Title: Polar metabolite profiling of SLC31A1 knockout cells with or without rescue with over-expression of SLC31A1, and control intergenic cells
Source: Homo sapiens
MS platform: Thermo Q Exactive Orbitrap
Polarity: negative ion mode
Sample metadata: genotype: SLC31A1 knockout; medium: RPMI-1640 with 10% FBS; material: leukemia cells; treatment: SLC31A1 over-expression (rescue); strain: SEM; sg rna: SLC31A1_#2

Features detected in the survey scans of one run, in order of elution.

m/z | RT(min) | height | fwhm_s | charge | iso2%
379.070 | 9.23 | 4.7e5 | 8 | - | -
330.040 | 9.23 | 3.7e5 | 26 | - | -
321.081 | 9.25 | 2.4e6 | 16 | - | -
244.046 | 9.25 | 4.3e5 | 13 | - | -
664.108 | 9.25 | 4.0e5 | 14 | - | -
313.113 | 9.27 | 5.7e5 | 9 | - | -
171.041 | 9.28 | 2.2e6 | 11 | - | -
125.006 | 9.28 | 4.1e5 | 16 | - | -
698.080 | 9.28 | 4.0e5 | 14 | 1 | -
197.977 | 9.28 | 3.7e5 | 11 | - | -
121.030 | 9.31 | 1.1e6 | 14 | - | -
166.054 | 9.31 | 6.3e5 | 56 | - | -
145.056 | 9.31 | 4.3e5 | 8 | - | -
233.078 | 9.31 | 3.4e5 | 3 | - | -
371.975 | 9.31 | 3.1e5 | 13 | - | -
165.019 | 9.33 | 2.1e6 | 14 | - | -
167.044 | 9.33 | 1.8e6 | 13 | - | -
119.035 | 9.33 | 1.3e6 | 16 | - | -
290.945 | 9.33 | 9.2e5 | 16 | - | -
215.068 | 9.33 | 8.8e5 | 10 | - | -
292.059 | 9.33 | 8.3e5 | 11 | - | -
182.987 | 9.33 | 7.8e5 | 13 | - | -
245.078 | 9.33 | 7.2e5 | 13 | - | -
199.036 | 9.33 | 6.2e5 | 14 | - | -
190.036 | 9.33 | 5.7e5 | 21 | - | -
146.059 | 9.33 | 4.3e5 | 13 | - | -
109.041 | 9.33 | 4.0e5 | 26 | - | -
259.057 | 9.33 | 3.7e5 | 9 | - | -
250.057 | 9.33 | 3.2e5 | 19 | - | -
130.999 | 9.36 | 3.1e6 | 19 | - | -
200.998 | 9.36 | 1.2e6 | 53 | - | -
316.961 | 9.36 | 8.0e5 | 10 | - | -
294.994 | 9.36 | 7.4e5 | 10 | - | -
244.940 | 9.36 | 7.2e5 | 18 | - | -
123.009 | 9.36 | 5.9e5 | 16 | - | -
317.992 | 9.36 | 5.4e5 | 10 | - | -
321.028 | 9.36 | 4.1e5 | 29 | - | -
99.926 | 9.36 | 3.5e5 | 41 | - | -
124.011 | 9.36 | 3.3e5 | 10 | - | -
372.971 | 9.38 | 1.3e6 | 14 | 1 | -
249.022 | 9.39 | 1.3e6 | 11 | - | -
121.041 | 9.39 | 8.8e5 | 26 | - | -
787.118 | 9.39 | 7.2e5 | 11 | - | -
141.019 | 9.39 | 6.8e5 | 18 | - | -
157.014 | 9.39 | 5.6e5 | 16 | - | -
199.025 | 9.39 | 3.7e5 | 19 | - | -
271.004 | 9.41 | 2.6e6 | 14 | - | -
95.980 | 9.41 | 2.5e6 | 46 | - | -
100.934 | 9.41 | 1.2e6 | 18 | - | -
252.983 | 9.41 | 1.0e6 | 18 | - | -
154.947 | 9.41 | 9.1e5 | 30 | - | -
224.024 | 9.41 | 8.3e5 | 12 | - | -
122.025 | 9.41 | 6.6e5 | 489 | - | -
459.091 | 9.41 | 6.2e5 | 13 | 1 | 5
203.020 | 9.41 | 5.9e5 | 14 | - | -
303.036 | 9.41 | 5.6e5 | 9 | - | -
257.078 | 9.41 | 5.5e5 | 10 | - | -
194.013 | 9.41 | 5.3e5 | 10 | - | -
198.954 | 9.41 | 4.9e5 | 43 | - | -
478.069 | 9.41 | 4.0e5 | 21 | 1 | -
164.000 | 9.41 | 4.0e5 | 14 | - | -
201.052 | 9.41 | 3.7e5 | 11 | - | -
349.078 | 9.41 | 3.7e5 | 13 | - | -
79.957 | 9.41 | 3.7e5 | 13 | - | -
408.066 | 9.41 | 3.6e5 | 14 | - | -
344.976 | 9.41 | 3.6e5 | 13 | - | -
115.921 | 9.41 | 3.3e5 | 14 | - | -
363.038 | 9.41 | 3.3e5 | 20 | - | -
223.933 | 9.41 | 3.2e5 | 14 | - | -
232.925 | 9.41 | 3.1e5 | 24 | - | -
262.950 | 9.41 | 3.1e5 | 11 | - | -
214.049 | 9.41 | 3.1e5 | 10 | - | -
519.981 | 9.43 | 6.2e5 | 8 | - | -
679.024 | 9.43 | 4.5e5 | 43 | 1 | -
222.043 | 9.44 | 1.1e6 | 10 | - | -
125.007 | 9.44 | 8.0e5 | 13 | - | -
314.966 | 9.44 | 7.3e5 | 24 | - | -
168.971 | 9.44 | 5.5e5 | 11 | - | -
215.020 | 9.44 | 3.9e5 | 26 | - | -
124.003 | 9.44 | 3.8e5 | 11 | - | -
409.099 | 9.46 | 1.1e6 | 14 | 1 | -
113.036 | 9.47 | 3.1e6 | 13 | - | -
114.020 | 9.47 | 1.7e6 | 14 | - | -
153.028 | 9.47 | 6.6e5 | 13 | - | -
278.043 | 9.47 | 6.1e5 | 12 | - | -
236.988 | 9.47 | 4.4e5 | 28 | - | -
302.100 | 9.49 | 5.6e5 | 11 | 1 | -
231.062 | 9.49 | 2.5e6 | 11 | 1 | -
96.978 | 9.49 | 1.8e6 | 19 | - | -
187.025 | 9.49 | 1.3e6 | 14 | - | -
335.026 | 9.49 | 3.4e5 | 10 | - | -
245.030 | 9.52 | 6.6e5 | 19 | - | -
193.035 | 9.52 | 3.2e5 | 14 | - | -
126.020 | 9.52 | 3.1e5 | 43 | - | -
260.971 | 9.54 | 3.3e5 | 11 | - | -
287.982 | 9.55 | 2.5e6 | 11 | 1 | -
261.073 | 9.55 | 2.4e6 | 16 | 1 | -
144.067 | 9.55 | 6.7e5 | 13 | - | -
170.046 | 9.55 | 6.7e5 | 13 | - | -
366.988 | 9.55 | 5.6e5 | 18 | - | -
196.910 | 9.55 | 4.3e5 | 18 | - | -
186.004 | 9.55 | 4.1e5 | 14 | - | -
682.129 | 9.55 | 4.0e5 | 14 | 1 | -
148.994 | 9.55 | 3.5e5 | 34 | - | -
99.045 | 9.55 | 3.1e5 | 13 | - | -
172.958 | 9.57 | 2.4e6 | 34 | - | -
350.861 | 9.57 | 8.2e5 | 13 | 1 | 11
274.881 | 9.57 | 6.3e5 | 16 | - | -
100.986 | 9.57 | 5.8e5 | 41 | - | -
136.040 | 9.57 | 5.1e5 | 57 | - | -
137.036 | 9.57 | 4.9e5 | 53 | - | -
169.008 | 9.57 | 4.0e5 | 45 | - | -
114.934 | 9.57 | 3.3e5 | 19 | - | -
790.939 | 9.60 | 2.5e6 | 19 | - | -
192.911 | 9.60 | 1.3e6 | 22 | - | -
196.903 | 9.60 | 9.8e5 | 29 | - | -
117.929 | 9.60 | 7.7e5 | 24 | - | -
119.976 | 9.60 | 6.4e5 | 18 | - | -
394.987 | 9.60 | 5.5e5 | 12 | - | -
270.889 | 9.60 | 4.2e5 | 16 | - | -
96.985 | 9.60 | 3.8e5 | 40 | - | -
197.996 | 9.60 | 3.3e5 | 10 | - | -
277.944 | 9.62 | 7.8e5 | 41 | - | -
273.883 | 9.63 | 1.6e6 | 16 | 1 | 8
563.986 | 9.63 | 5.4e5 | 14 | - | -
316.891 | 9.63 | 3.5e5 | 14 | - | -
216.854 | 9.63 | 3.2e5 | 11 | - | -
419.041 | 9.63 | 3.1e5 | 8 | - | -
175.025 | 9.65 | 7.9e5 | 13 | - | -
375.999 | 9.65 | 4.2e5 | 8 | 1 | -
444.966 | 9.67 | 4.1e5 | 8 | 1 | -
625.950 | 9.68 | 2.7e6 | 8 | 1 | 13
327.908 | 9.68 | 8.9e5 | 8 | - | -
426.955 | 9.68 | 7.7e5 | 10 | - | -
228.945 | 9.68 | 5.7e5 | 13 | - | -
403.943 | 9.68 | 4.9e5 | 8 | - | -
792.936 | 9.68 | 4.6e5 | 21 | - | -
279.036 | 9.68 | 4.1e5 | 16 | - | -
514.035 | 9.68 | 3.6e5 | 11 | - | -
135.030 | 9.71 | 3.5e6 | 29 | - | -
185.987 | 9.71 | 2.4e6 | 11 | 1 | -
562.057 | 9.71 | 1.4e6 | 8 | 1 | 5
243.062 | 9.71 | 1.2e6 | 18 | - | -
183.013 | 9.71 | 1.1e6 | 14 | - | -
422.005 | 9.71 | 7.9e5 | 6 | 1 | -
177.040 | 9.71 | 7.6e5 | 11 | - | -
229.047 | 9.71 | 6.6e5 | 13 | - | -
390.983 | 9.71 | 4.7e5 | 14 | - | -
136.994 | 9.71 | 3.7e5 | 48 | - | -
153.992 | 9.71 | 3.1e5 | 14 | - | -
233.030 | 9.73 | 2.6e6 | 28 | - | -
247.046 | 9.73 | 1.8e6 | 12 | 1 | -
133.014 | 9.73 | 1.3e6 | 16 | - | -
535.028 | 9.73 | 9.3e5 | 32 | 1 | -
100.934 | 9.73 | 6.3e5 | 16 | - | -
309.019 | 9.73 | 5.3e5 | 10 | - | -
396.997 | 9.73 | 4.6e5 | 11 | - | -
222.043 | 9.73 | 3.5e5 | 6 | - | -
283.051 | 9.73 | 3.3e5 | 11 | - | -
475.078 | 9.75 | 3.1e5 | 10 | - | -
189.040 | 9.76 | 2.3e6 | 27 | - | -
321.047 | 9.76 | 1.1e6 | 13 | 1 | -
263.041 | 9.76 | 9.5e5 | 13 | - | -
295.918 | 9.76 | 8.5e5 | 13 | 1 | -
85.030 | 9.76 | 7.7e5 | 18 | - | -
246.043 | 9.76 | 6.9e5 | 8 | - | -
259.057 | 9.76 | 6.7e5 | 6 | - | -
127.004 | 9.76 | 6.2e5 | 35 | - | -
229.959 | 9.76 | 6.0e5 | 29 | - | -
219.051 | 9.76 | 5.8e5 | 11 | - | -
165.960 | 9.76 | 5.7e5 | 10 | - | -
185.969 | 9.76 | 5.6e5 | 35 | - | -
77.029 | 9.76 | 5.0e5 | 11 | - | -
197.977 | 9.76 | 5.0e5 | 14 | - | -
323.062 | 9.76 | 4.4e5 | 22 | - | -
215.068 | 9.76 | 4.4e5 | 8 | - | -
363.038 | 9.76 | 4.2e5 | 8 | - | -
213.052 | 9.76 | 4.1e5 | 8 | - | -
232.046 | 9.76 | 4.0e5 | 7 | - | -
218.031 | 9.76 | 3.8e5 | 37 | - | -
351.038 | 9.76 | 3.6e5 | 5 | - | -
153.031 | 9.76 | 3.5e5 | 8 | - | -
154.996 | 9.76 | 3.5e5 | 10 | - | -
78.959 | 9.79 | 2.7e6 | 8 | - | -
201.981 | 9.79 | 1.4e6 | 11 | - | -
273.966 | 9.79 | 1.2e6 | 18 | - | -
108.043 | 9.79 | 7.7e5 | 16 | - | -
227.961 | 9.79 | 7.2e5 | 6 | - | -
246.971 | 9.79 | 5.7e5 | 9 | - | -
262.057 | 9.79 | 5.4e5 | 11 | - | -
305.052 | 9.79 | 5.3e5 | 21 | - | -
276.073 | 9.79 | 5.1e5 | 11 | - | -
294.994 | 9.79 | 5.0e5 | 13 | - | -
184.971 | 9.79 | 4.9e5 | 14 | - | -
331.093 | 9.79 | 4.3e5 | 10 | - | -
236.031 | 9.79 | 3.8e5 | 10 | - | -
159.041 | 9.79 | 3.4e5 | 11 | - | -
146.040 | 9.81 | 3.0e6 | 8 | - | -
146.038 | 9.81 | 1.9e6 | 8 | - | -
331.056 | 9.81 | 6.3e5 | 11 | - | -
259.046 | 9.81 | 5.9e5 | 10 | - | -
172.062 | 9.81 | 5.0e5 | 18 | - | -
172.025 | 9.81 | 4.9e5 | 10 | - | -
257.091 | 9.83 | 3.5e5 | 8 | - | -
146.052 | 9.84 | 2.6e6 | 11 | - | -
397.115 | 9.84 | 1.1e6 | 8 | 1 | -
228.064 | 9.84 | 5.1e5 | 9 | - | -
107.067 | 9.84 | 3.3e5 | 13 | - | -
289.085 | 9.84 | 3.2e5 | 9 | - | -
130.054 | 9.84 | 3.1e5 | 10 | - | -
174.033 | 9.87 | 2.1e6 | 13 | - | -
147.043 | 9.87 | 2.1e6 | 13 | - | -
174.035 | 9.87 | 1.6e6 | 11 | - | -
286.920 | 9.87 | 1.4e6 | 83 | 1 | 44
175.038 | 9.87 | 1.1e6 | 13 | - | -
337.094 | 9.87 | 8.6e5 | 8 | - | -
427.125 | 9.87 | 8.0e5 | 10 | 1 | -
167.035 | 9.87 | 7.0e5 | 14 | - | -
306.065 | 9.87 | 6.6e5 | 22 | - | -
878.309 | 9.87 | 6.0e5 | 8 | - | -
226.049 | 9.87 | 5.1e5 | 5 | - | -
123.993 | 9.87 | 5.0e5 | 11 | - | -
159.030 | 9.87 | 4.7e5 | 18 | - | -
278.046 | 9.87 | 4.7e5 | 7 | - | -
173.978 | 9.87 | 4.3e5 | 11 | - | -
213.017 | 9.87 | 4.0e5 | 14 | - | -
578.032 | 9.87 | 3.8e5 | 16 | 1 | -
842.297 | 9.87 | 3.4e5 | 6 | - | -
148.994 | 9.87 | 3.3e5 | 41 | - | -
174.088 | 9.87 | 3.3e5 | 11 | - | -
659.233 | 9.88 | 6.7e5 | 8 | 1 | -
696.248 | 9.88 | 3.2e5 | 8 | 1 | -
218.035 | 9.89 | 2.8e6 | 14 | - | -
156.030 | 9.89 | 2.8e6 | 13 | - | -
154.028 | 9.89 | 2.3e6 | 14 | - | -
220.032 | 9.89 | 1.1e6 | 15 | - | -
95.962 | 9.89 | 1.0e6 | 14 | - | -
146.093 | 9.89 | 8.8e5 | 11 | - | -
146.055 | 9.89 | 6.8e5 | 14 | - | -
100.041 | 9.89 | 4.8e5 | 29 | - | -
146.035 | 9.89 | 4.3e5 | 13 | - | -
184.002 | 9.89 | 3.9e5 | 18 | - | -
146.060 | 9.89 | 3.7e5 | 11 | - | -
681.215 | 9.89 | 3.7e5 | 12 | 1 | -
146.026 | 9.89 | 3.6e5 | 11 | - | -
230.067 | 9.89 | 3.6e5 | 13 | - | -
204.005 | 9.89 | 3.6e5 | 10 | - | -
512.179 | 9.89 | 3.4e5 | 8 | - | -
146.052 | 9.92 | 3.7e6 | 8 | - | -
78.959 | 9.92 | 3.7e6 | 10 | - | -
280.036 | 9.92 | 3.5e6 | 11 | 1 | -
122.985 | 9.92 | 2.9e6 | 14 | - | -
152.012 | 9.92 | 1.9e6 | 14 | - | -
174.049 | 9.92 | 1.8e6 | 6 | - | -
351.094 | 9.92 | 1.8e6 | 12 | - | -
695.246 | 9.92 | 1.8e6 | 8 | - | -
88.040 | 9.92 | 1.5e6 | 18 | - | -
114.056 | 9.92 | 1.2e6 | 92 | - | -
186.041 | 9.92 | 1.2e6 | 11 | - | -
112.040 | 9.92 | 1.1e6 | 14 | - | -
174.031 | 9.92 | 9.5e5 | 13 | - | -
128.041 | 9.92 | 7.8e5 | 6 | - | -
548.192 | 9.92 | 7.3e5 | 10 | 1 | -
131.083 | 9.92 | 6.0e5 | 11 | - | -
232.925 | 9.92 | 5.9e5 | 5 | - | -
186.026 | 9.92 | 5.5e5 | 13 | - | -
277.085 | 9.92 | 5.3e5 | 10 | 1 | -
201.052 | 9.92 | 4.6e5 | 16 | - | -
174.101 | 9.92 | 4.6e5 | 11 | - | -
276.053 | 9.92 | 4.2e5 | 16 | - | -
349.019 | 9.92 | 4.1e5 | 11 | - | -
317.112 | 9.92 | 4.0e5 | 12 | - | -
365.125 | 9.92 | 3.9e5 | 13 | - | -
534.161 | 9.92 | 3.8e5 | 11 | - | -
331.093 | 9.92 | 3.8e5 | 10 | - | -
303.081 | 9.92 | 3.7e5 | 6 | - | -
131.035 | 9.92 | 3.2e5 | 22 | - | -
184.025 | 9.92 | 3.2e5 | 6 | - | -
134.046 | 9.95 | 3.6e6 | 13 | - | -
200.056 | 9.95 | 1.8e6 | 13 | - | -
290.052 | 9.95 | 1.5e6 | 17 | 1 | -
334.059 | 9.95 | 1.2e6 | 14 | - | -
481.040 | 9.95 | 9.1e5 | 13 | - | -
228.051 | 9.95 | 7.6e5 | 14 | - | -
192.051 | 9.95 | 5.9e5 | 11 | - | -
199.991 | 9.95 | 5.4e5 | 91 | - | -
102.020 | 9.95 | 4.5e5 | 27 | - | -
304.048 | 9.95 | 3.4e5 | 8 | - | -
305.080 | 9.95 | 3.1e5 | 8 | 1 | -
198.041 | 9.95 | 3.1e5 | 6 | - | -
381.543 | 9.96 | 3.5e5 | 11 | 2 | -
160.025 | 9.97 | 1.6e6 | 33 | - | -
334.047 | 9.97 | 8.5e5 | 18 | - | -
343.091 | 9.97 | 6.1e5 | 6 | - | -
161.046 | 9.97 | 5.5e5 | 10 | - | -
162.041 | 9.97 | 4.5e5 | 30 | - | -
869.187 | 9.97 | 4.1e5 | 8 | - | -
190.036 | 9.97 | 3.7e5 | 21 | - | -
112.999 | 9.97 | 3.6e5 | 17 | - | -
267.072 | 9.97 | 3.3e5 | 11 | - | -
352.058 | 9.99 | 4.8e5 | 27 | - | -
335.043 | 10.00 | 3.9e6 | 19 | 1 | 1
123.999 | 10.00 | 3.8e6 | 62 | - | -
137.041 | 10.00 | 3.7e6 | 14 | - | -
686.122 | 10.00 | 2.7e6 | 11 | 1 | 12
250.057 | 10.00 | 2.3e6 | 19 | 1 | 8
300.049 | 10.00 | 1.0e6 | 12 | - | -
202.036 | 10.00 | 6.3e5 | 17 | - | -
371.064 | 10.00 | 6.0e5 | 32 | - | -
334.126 | 10.00 | 5.4e5 | 11 | - | -
335.062 | 10.00 | 5.3e5 | 14 | - | -
727.045 | 10.00 | 4.7e5 | 6 | - | -
481.542 | 10.00 | 3.9e5 | 10 | 2 | -
708.103 | 10.00 | 3.7e5 | 8 | - | -
160.062 | 10.00 | 3.6e5 | 13 | - | -
308.062 | 10.02 | 3.9e5 | 13 | - | -
354.073 | 10.02 | 3.5e5 | 12 | - | -
277.057 | 10.02 | 2.4e6 | 29 | - | -
362.054 | 10.02 | 1.4e6 | 8 | 1 | -
430.998 | 10.02 | 6.3e5 | 8 | 1 | -
339.959 | 10.02 | 4.2e5 | 14 | - | -
307.065 | 10.05 | 1.7e6 | 13 | - | -
98.025 | 10.05 | 1.2e6 | 37 | - | -
272.041 | 10.05 | 7.3e5 | 25 | 1 | -
133.034 | 10.05 | 6.2e5 | 13 | - | -
197.057 | 10.05 | 5.3e5 | 14 | - | -
175.018 | 10.05 | 4.6e5 | 10 | - | -
459.066 | 10.05 | 3.9e5 | 14 | 1 | -
327.055 | 10.05 | 3.9e5 | 6 | - | -
412.065 | 10.05 | 3.6e5 | 13 | 1 | -
361.058 | 10.05 | 3.2e5 | 10 | - | -
226.083 | 10.05 | 3.2e5 | 19 | - | -
260.071 | 10.05 | 3.1e5 | 12 | - | -
213.982 | 10.08 | 2.0e6 | 30 | 1 | -
602.981 | 10.08 | 1.8e6 | 10 | 1 | 12
398.019 | 10.08 | 1.4e6 | 15 | 1 | -
251.024 | 10.08 | 9.3e5 | 11 | - | -
371.019 | 10.08 | 5.0e5 | 8 | - | -
526.041 | 10.08 | 4.4e5 | 13 | - | -
144.030 | 10.08 | 3.4e5 | 25 | - | -
675.070 | 10.10 | 1.5e6 | 8 | 1 | 13
503.016 | 10.10 | 5.4e5 | 13 | - | -
346.056 | 10.10 | 3.9e5 | 15 | - | -
435.079 | 10.10 | 3.5e5 | 13 | - | -
683.056 | 10.10 | 3.3e5 | 8 | 1 | -
363.034 | 10.10 | 2.1e6 | 8 | 1 | -
343.020 | 10.10 | 1.5e6 | 8 | 1 | -
271.932 | 10.10 | 1.0e6 | 8 | - | -
153.990 | 10.10 | 5.9e5 | 6 | - | -
197.976 | 10.10 | 5.5e5 | 10 | - | -
248.984 | 10.10 | 5.3e5 | 12 | - | -
126.020 | 10.10 | 5.0e5 | 29 | - | -
154.996 | 10.10 | 4.7e5 | 16 | - | -
268.937 | 10.10 | 3.5e5 | 10 | - | -
391.034 | 10.10 | 3.1e5 | 14 | - | -
212.963 | 10.10 | 3.1e5 | 8 | - | -
364.070 | 10.12 | 6.9e5 | 22 | - | -
566.980 | 10.13 | 2.8e6 | 8 | 1 | 8
790.939 | 10.13 | 2.4e6 | 16 | 1 | 24
353.054 | 10.13 | 2.3e6 | 24 | - | -
525.038 | 10.13 | 1.8e6 | 14 | - | -
397.964 | 10.13 | 1.8e6 | 18 | - | -
136.892 | 10.13 | 1.8e6 | 6 | - | -
351.038 | 10.13 | 1.5e6 | 6 | - | -
307.048 | 10.13 | 1.1e6 | 3 | - | -
394.938 | 10.13 | 9.4e5 | 5 | - | -
394.993 | 10.13 | 9.0e5 | 16 | - | -
135.895 | 10.13 | 6.3e5 | 6 | - | -
274.057 | 10.13 | 5.7e5 | 33 | 1 | -
447.992 | 10.13 | 5.6e5 | 14 | 1 | -
330.040 | 10.13 | 5.6e5 | 3 | - | -
192.988 | 10.13 | 5.5e5 | 11 | - | -
259.057 | 10.13 | 5.3e5 | 12 | - | -
625.950 | 10.13 | 5.2e5 | 3 | - | -
323.043 | 10.13 | 4.7e5 | 3 | - | -
329.902 | 10.13 | 4.6e5 | 20 | - | -
308.080 | 10.13 | 3.9e5 | 4 | - | -
679.023 | 10.13 | 3.9e5 | 8 | - | -
326.962 | 10.13 | 3.7e5 | 10 | - | -
381.049 | 10.13 | 3.7e5 | 3 | - | -
492.897 | 10.13 | 3.1e5 | 8 | - | -
212.020 | 10.16 | 5.1e5 | 19 | - | -
446.034 | 10.16 | 4.5e5 | 12 | - | -
455.035 | 10.16 | 4.2e5 | 21 | 1 | -
348.910 | 10.16 | 4.1e5 | 8 | - | -
502.024 | 10.16 | 4.1e5 | 14 | - | -
154.004 | 10.16 | 3.6e5 | 11 | - | -
261.025 | 10.18 | 3.5e5 | 37 | - | -
466.003 | 10.18 | 8.9e5 | 13 | 1 | -
337.106 | 10.18 | 6.3e5 | 11 | - | -
248.078 | 10.18 | 4.8e5 | 11 | - | -
275.041 | 10.18 | 4.5e5 | 29 | - | -
448.006 | 10.18 | 4.4e5 | 10 | - | -
197.997 | 10.18 | 4.3e5 | 11 | - | -
259.023 | 10.18 | 3.8e5 | 6 | - | -
153.991 | 10.18 | 3.3e5 | 32 | - | -
319.040 | 10.18 | 3.1e5 | 10 | - | -
117.019 | 10.21 | 2.5e6 | 6 | - | -
195.906 | 10.21 | 1.8e6 | 22 | 1 | -
346.008 | 10.21 | 6.0e5 | 10 | 1 | 14
